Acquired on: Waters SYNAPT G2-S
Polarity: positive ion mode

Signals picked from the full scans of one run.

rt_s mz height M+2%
277 135.117 1.8e3 -
277 147.081 1.6e3 -
277 205.122 1.2e3 -
277 387.161 1.2e3 -
277 185.133 1.2e3 -
277 128.062 1.0e3 -
277 431.124 9.7e2 -
277 217.122 8.6e2 -
277 153.069 7.6e2 -
277 283.153 7.5e2 -
277 129.069 6.8e2 -
277 172.977 6.6e2 -
277 142.966 5.5e2 -
277 231.137 5.2e2 -
277 263.164 4.8e2 -
277 201.093 3.7e2 -
277 277.104 3.5e2 -
280 251.126 1.8e3 -
280 235.169 1.6e3 -
280 130.967 6.9e2 -
280 321.168 3.8e2 -
285 308.152 1.0e3 -
285 233.153 9.0e2 -
285 251.164 7.8e2 -
285 209.939 6.9e2 -
285 236.939 6.7e2 -
285 102.013 4.7e2 -
289 193.049 2.2e3 -
289 207.100 1.2e3 -
289 215.143 5.8e2 -
289 314.139 4.8e2 -
289 187.126 4.5e2 -
289 223.065 3.7e2 -
289 369.157 2.6e2 -
292 213.110 2.9e2 -
297 191.107 2.0e3 -
297 163.112 1.1e3 -
297 263.128 1.1e3 -
297 109.065 4.1e2 -
297 145.029 3.7e2 -
297 261.074 2.4e2 -
300 289.101 1.6e3 -
300 149.096 1.4e3 -
300 407.130 5.3e2 -
300 282.220 3.3e2 -
300 184.885 2.2e2 -
305 173.983 3.3e2 -
305 311.083 3.2e2 -
305 162.114 2.5e2 -
305 171.102 2.1e2 -
308 219.101 1.6e3 -
308 218.928 9.3e2 -
308 214.918 5.5e2 -
308 192.949 3.9e2 -
308 101.940 3.0e2 -
308 219.175 2.4e2 -
308 149.907 1.7e2 -
313 233.079 1.5e3 -
313 180.102 1.2e3 -
313 318.227 8.9e2 -
313 149.024 7.2e2 -
313 208.944 6.2e2 -
313 237.934 4.9e2 -
313 245.895 4.4e2 -
313 325.058 1.8e2 -
316 370.222 1.6e3 -
316 117.935 7.9e2 -
316 191.941 7.2e2 -
316 455.188 5.9e2 -
316 239.089 4.5e2 -
316 250.900 3.1e2 -
316 156.042 2.8e2 -
316 130.009 2.2e2 -
320 239.059 1.9e3 -
320 331.209 1.8e3 -
320 254.023 1.4e3 -
320 126.972 1.1e3 -
320 299.091 5.4e2 -
320 181.932 4.2e2 -
320 210.034 3.5e2 -
320 103.956 2.9e2 -
320 135.993 2.7e2 -
320 194.929 2.1e2 -
320 279.120 2.0e2 -
325 203.106 1.8e3 -
325 316.212 1.2e3 -
325 425.142 1.1e3 -
325 141.959 8.6e2 -
325 142.967 4.9e2 -
325 124.086 3.8e2 -
325 221.022 2.8e2 -
325 295.189 2.5e2 -
328 431.188 2.1e3 -
328 190.933 1.7e3 -
328 295.151 1.4e3 -
328 291.120 9.5e2 -
328 158.962 7.8e2 -
328 151.923 6.5e2 -
328 283.119 4.5e2 -
328 179.144 3.9e2 -
328 220.111 2.2e2 -
328 201.888 2.2e2 -
333 315.122 2.2e3 -
333 245.078 1.2e3 -
333 112.956 5.6e2 -
333 209.928 4.6e2 -
333 193.131 2.6e2 -
333 213.922 2.5e2 -
336 375.256 1.8e3 -
336 341.121 1.3e3 -
336 268.910 9.3e2 -
348 239.090 1.9e3 -
348 149.060 1.4e3 -
348 211.132 8.4e2 -
353 236.169 1.1e3 -
353 159.081 7.9e2 -
353 335.148 6.2e2 -
356 413.266 2.0e3 -
356 205.122 2.0e3 -
356 179.070 1.1e3 -
356 367.172 9.8e2 -
356 199.112 8.7e2 -
356 290.141 7.0e2 -
356 249.147 6.1e2 -
361 411.202 1.5e3 -
361 339.178 1.4e3 -
361 203.143 1.3e3 -
365 385.145 2.2e3 -
365 221.154 2.1e3 -
365 121.065 1.9e3 -
365 324.182 1.9e3 -
365 369.152 1.7e3 -
365 163.076 1.6e3 -
365 203.070 1.4e3 -
365 128.062 1.3e3 -
365 453.209 1.2e3 -
365 313.105 1.0e3 -
365 115.054 9.4e2 -
365 499.216 7.8e2 -
370 282.112 2.3e3 -
370 117.070 1.2e3 -
370 435.162 1.2e3 -
370 129.069 1.1e3 -
370 379.172 5.5e2 -
373 145.102 2.2e3 -
373 187.148 2.2e3 -
373 179.107 1.6e3 -
373 335.160 1.2e3 -
373 273.147 1.1e3 -
373 141.070 9.8e2 -
373 169.101 9.3e2 -
373 155.085 7.7e2 -
377 255.211 2.2e3 -
377 305.136 2.0e3 -
377 251.179 2.0e3 -
377 283.171 1.5e3 -
377 137.097 1.4e3 -
377 172.976 6.4e2 -
377 185.115 5.9e2 -
381 491.265 2.1e3 -
381 215.144 1.4e3 -
381 185.132 1.1e3 -
381 157.101 1.1e3 -
381 233.079 8.1e2 -
385 283.206 2.0e3 -
385 289.141 1.6e3 -
385 393.223 1.4e3 -
385 189.128 1.2e3 -
385 211.147 6.6e2 -
390 323.183 1.9e3 -
390 481.202 1.7e3 -
390 173.096 1.4e3 -
390 307.152 1.3e3 -
390 163.112 1.3e3 -
390 337.162 1.2e3 -
390 165.070 1.0e3 -
390 397.182 9.6e2 -
390 199.148 8.6e2 -
390 185.095 7.9e2 -
390 197.132 7.5e2 -
390 153.069 6.8e2 -
393 309.167 2.0e3 -
393 391.208 1.9e3 -
393 245.153 1.8e3 -
393 319.152 1.7e3 -
393 195.138 1.3e3 -
393 114.066 8.8e2 -
393 355.231 8.2e2 -
393 441.205 8.0e2 -
398 263.163 1.6e3 -
398 191.143 1.4e3 -
398 249.148 1.3e3 -
398 149.060 1.2e3 -
398 237.185 1.2e3 -
398 171.117 1.1e3 -
398 254.145 9.1e2 -
398 417.224 7.6e2 -
398 351.178 6.7e2 -
402 149.133 2.2e3 -
402 177.127 2.0e3 -
